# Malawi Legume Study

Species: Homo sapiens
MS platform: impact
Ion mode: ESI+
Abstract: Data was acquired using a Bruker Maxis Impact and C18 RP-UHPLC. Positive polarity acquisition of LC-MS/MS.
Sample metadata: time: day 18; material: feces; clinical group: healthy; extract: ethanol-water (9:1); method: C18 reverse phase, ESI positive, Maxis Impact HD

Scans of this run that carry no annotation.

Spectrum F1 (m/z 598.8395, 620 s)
80.947, 7
90.977, 19
154.851, 7
158.965, 42
175.959, 10
226.953, 100
258.999, 7
294.938, 13
325.260, 8
327.211, 8
331.102, 7
362.929, 41
381.654, 7
396.955, 7
414.963, 7
561.947, 8
595.470, 10
596.610, 10

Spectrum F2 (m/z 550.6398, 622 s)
121.107, 10
128.999, 12
147.002, 9
177.117, 11
210.117, 10
218.924, 9
240.914, 9
281.983, 9
298.349, 100
299.352, 28
345.222, 11
353.169, 10
355.201, 10
415.035, 10
481.032, 9
533.504, 9
538.389, 10
545.541, 9

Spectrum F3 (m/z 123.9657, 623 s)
82.064, 12
83.059, 9
107.062, 13
123.963, 100

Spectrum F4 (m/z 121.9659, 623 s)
83.055, 7
121.966, 100

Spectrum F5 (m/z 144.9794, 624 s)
121.966, 100
122.973, 4
123.964, 4
131.962, 11
144.983, 38

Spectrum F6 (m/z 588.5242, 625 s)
90.974, 55
135.120, 35
158.963, 74
184.892, 100
226.886, 55
247.054, 37
269.135, 37
315.193, 37
342.957, 40
384.963, 37
421.937, 46
457.018, 43
482.993, 38
508.158, 49
518.994, 63
525.295, 38
585.436, 42
586.941, 97

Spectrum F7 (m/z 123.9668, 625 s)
84.057, 15
84.081, 17
106.071, 15
123.965, 100
